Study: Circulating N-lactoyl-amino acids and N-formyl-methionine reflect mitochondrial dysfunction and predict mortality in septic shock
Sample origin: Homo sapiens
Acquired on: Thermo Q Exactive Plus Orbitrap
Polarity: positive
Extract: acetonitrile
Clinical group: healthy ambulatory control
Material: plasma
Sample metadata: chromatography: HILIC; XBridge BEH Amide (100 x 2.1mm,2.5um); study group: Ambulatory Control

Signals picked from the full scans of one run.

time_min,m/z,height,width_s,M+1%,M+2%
3.89,249.021,7.4e4,6,-,-
3.89,155.045,6.3e4,5,-,-
3.89,237.087,5.5e4,5,-,-
3.89,200.859,4.1e4,13,-,-
3.89,214.836,3.3e4,11,-,-
3.91,134.027,2.7e5,6,-,-
3.91,88.022,9.8e4,8,-,-
3.91,217.069,4.6e4,8,-,-
3.91,263.103,4.3e4,5,-,-
3.91,347.961,4.1e4,6,-,-
3.91,147.048,3.4e4,6,-,-
3.93,186.113,9.0e4,8,-,-
3.93,235.058,5.6e4,4,-,-
3.93,363.238,4.6e4,6,-,-
3.93,313.101,4.5e4,6,-,-
3.93,349.958,3.7e4,6,-,-
3.93,212.839,3.0e4,9,-,-
3.93,220.119,2.7e4,10,-,-
3.96,75.055,2.4e5,83,-,-
3.96,174.998,1.1e5,16,-,-
3.96,290.160,7.5e4,6,-,-
3.96,236.998,7.1e4,12,-,-
3.96,224.074,6.1e4,8,-,-
3.96,172.133,5.0e4,10,-,-
3.96,294.957,4.6e4,6,-,-
3.96,300.181,3.3e4,8,-,-
3.96,162.113,3.0e4,8,-,-
3.98,125.071,1.7e5,58,-,-
3.98,196.097,1.5e5,6,-,-
3.98,275.106,6.3e4,13,-,-
3.98,183.069,4.7e4,9,-,-
3.98,139.988,4.4e4,15,-,-
3.98,179.070,3.8e4,6,-,-
3.98,136.048,3.7e4,10,-,-
3.98,200.085,3.2e4,8,-,-
3.98,339.038,3.0e4,10,-,-
3.98,216.077,2.9e4,5,-,-
3.98,175.985,2.7e4,8,-,-
4.00,307.020,2.9e5,4,-,-
4.00,104.992,2.4e5,12,-,-
4.00,73.076,1.8e5,7,-,-
4.00,107.967,4.9e4,9,-,-
4.00,160.133,4.8e4,7,-,-
4.00,200.004,3.9e4,11,-,-
4.00,128.954,3.6e4,5,-,-
4.00,195.088,3.6e4,8,-,-
4.02,244.154,4.6e5,6,-,-
4.02,533.092,1.0e5,8,-,-
4.02,491.107,8.8e4,6,-,-
4.02,195.121,4.2e4,18,-,-
4.04,132.081,9.5e5,4,15,-
4.04,475.133,5.9e5,7,29,-
4.04,157.076,4.0e5,6,-,-
4.04,265.035,3.2e5,8,-,-
4.04,380.256,8.5e4,22,-,-
4.04,536.251,7.2e4,9,-,-
4.04,395.195,7.2e4,12,-,-
4.04,462.197,6.4e4,6,-,-
4.04,500.179,5.2e4,15,-,-
4.04,136.062,3.7e4,48,-,-
4.06,431.169,1.0e6,6,24,-
4.06,114.066,9.4e5,5,-,-
4.06,130.065,8.9e5,7,8,-
4.06,206.095,8.5e5,6,-,-
4.06,86.096,7.0e5,9,-,-
4.06,146.118,6.2e5,12,-,-
4.06,170.060,5.4e5,7,-,-
4.06,701.204,4.5e5,6,30,-
4.06,117.057,3.8e5,7,-,-
4.06,143.073,3.8e5,6,-,-
4.06,679.222,3.7e5,6,38,-
4.06,296.149,3.1e5,6,-,-
4.06,189.068,2.8e5,6,-,-
4.06,115.054,2.4e5,6,-,-
4.06,453.151,2.4e5,6,-,-
4.06,142.065,2.3e5,6,-,-
4.06,228.076,2.2e5,7,-,-
4.06,338.150,2.1e5,6,-,-
4.06,160.076,1.9e5,6,-,-
4.06,219.076,1.6e5,8,-,-
4.06,360.132,1.5e5,5,-,-
4.06,333.078,1.2e5,9,-,-
4.06,263.150,1.2e5,5,-,-
4.06,158.084,1.2e5,7,-,-
4.06,201.066,9.8e4,6,-,-
4.06,173.071,7.4e4,9,-,-
4.06,321.038,7.4e4,5,-,-
4.06,176.128,7.1e4,11,-,-
4.06,174.112,6.9e4,5,-,-
4.06,123.055,4.8e4,41,-,-
4.08,74.024,1.5e5,6,-,-
4.08,221.092,1.4e5,7,-,-
4.08,156.102,1.1e5,4,-,-
4.08,110.071,8.9e4,49,-,-
4.08,317.161,7.8e4,11,-,-
4.08,760.582,7.4e4,16,-,-
4.08,182.081,6.7e4,15,-,-
4.08,487.088,6.6e4,9,-,-
4.08,213.160,6.4e4,25,-,-
4.08,501.198,5.9e4,19,-,-
4.08,117.070,5.9e4,5,-,-
4.08,300.134,5.2e4,13,-,-
4.08,221.111,5.2e4,7,-,-
4.08,228.232,4.9e4,58,-,-
4.08,87.046,4.8e4,11,-,-
4.08,784.582,4.0e4,19,-,-
4.10,128.107,9.0e4,9,-,-
4.10,170.092,8.0e4,20,-,-
4.10,355.004,7.1e4,11,-,-
4.10,199.180,5.3e4,52,-,-
4.10,89.038,4.6e4,7,-,-
4.12,167.084,8.1e5,7,-,-
4.12,91.054,7.7e5,8,6,-
4.12,190.086,6.1e5,7,-,-
4.12,385.219,3.5e5,7,-,-
4.12,207.112,3.3e5,7,-,-
4.12,192.105,3.3e5,6,-,-
4.12,77.038,3.2e5,7,-,-
4.12,144.102,2.7e5,7,-,-
4.12,93.070,2.4e5,6,-,-
4.12,758.568,1.6e5,16,35,-
4.12,148.076,1.6e5,6,-,-
4.12,314.149,1.5e5,12,-,-
4.12,174.055,1.5e5,6,-,-
4.12,417.165,1.4e5,7,-,-
4.12,282.027,1.3e5,8,-,-
4.12,102.046,1.3e5,7,-,-
4.12,158.118,1.2e5,14,-,-
4.12,583.254,1.2e5,16,49,-
4.12,662.193,1.1e5,3,-,-
4.12,408.179,1.0e5,16,-,-
4.12,359.112,1.0e5,5,-,-
4.12,104.062,9.5e4,7,-,-
4.12,175.119,9.5e4,19,-,-
4.12,448.077,8.7e4,6,-,-
4.12,479.127,8.4e4,7,-,-
4.12,147.121,8.0e4,9,-,-
4.12,431.183,7.3e4,5,-,-
4.12,188.049,7.2e4,7,-,-
4.12,244.050,7.2e4,9,-,-
4.12,615.292,5.8e4,8,-,-
4.12,782.568,5.6e4,19,-,-
4.12,312.155,5.5e4,18,-,-
4.12,288.086,5.1e4,9,-,-
4.12,378.240,4.9e4,15,-,-
4.12,496.339,4.9e4,15,-,-
4.12,392.287,4.7e4,34,-,-
4.14,253.056,5.6e5,6,-,-
4.14,94.065,5.5e5,7,-,-
4.14,247.048,4.1e5,5,-,-
4.14,136.076,3.5e5,8,-,-
4.14,436.122,3.4e5,6,-,-
4.14,477.213,3.1e5,11,43,-
4.14,85.028,3.1e5,7,-,-
4.14,234.167,3.0e5,6,-,-
4.14,175.079,2.1e5,6,-,-
4.14,291.031,2.1e5,9,-,-
4.14,236.171,1.9e5,6,-,-
4.14,397.111,1.9e5,6,-,-
4.14,173.081,1.6e5,5,-,-
4.14,281.113,1.6e5,3,-,-
4.14,261.094,1.4e5,6,-,-
4.14,226.024,1.3e5,6,-,-
4.14,105.070,1.2e5,7,-,-
4.14,204.042,1.2e5,5,-,-
4.14,308.173,1.0e5,5,-,-
4.14,74.024,1.0e5,3,-,-
4.14,214.143,9.9e4,12,-,-
4.14,119.073,9.6e4,6,-,-
4.14,786.599,8.7e4,16,-,-
4.14,275.124,8.6e4,5,-,-
4.14,163.086,8.6e4,12,-,-
4.14,288.108,8.4e4,3,-,-
4.14,311.183,8.2e4,5,-,-
4.14,513.298,7.9e4,8,-,-
4.14,147.113,6.1e4,8,-,-
4.14,584.171,6.0e4,3,-,-
4.14,290.035,5.8e4,9,-,-
4.14,440.117,5.4e4,5,-,-
4.14,128.082,4.3e4,11,-,-
4.14,127.087,4.0e4,46,-,-
4.14,112.087,3.9e4,45,-,-
4.16,149.019,2.3e5,6,-,-
4.16,226.082,1.9e5,9,-,-
4.16,166.160,1.5e5,6,-,-
4.16,257.155,1.3e5,6,-,-
4.16,591.317,1.2e5,7,-,-
4.16,120.126,7.5e4,8,-,-
4.16,494.080,7.2e4,7,-,-
4.16,145.076,5.0e4,12,-,-
4.16,375.098,5.0e4,11,-,-
4.18,203.053,1.9e5,9,-,-
4.18,268.009,1.8e5,8,-,-
4.18,138.013,1.5e5,13,-,-
4.18,154.061,1.2e5,11,-,-
4.18,135.003,1.1e5,12,-,-
4.18,307.019,8.4e4,7,-,-
4.18,89.071,7.4e4,58,-,-
4.18,693.362,6.6e4,7,-,-
4.18,455.069,5.7e4,7,-,-
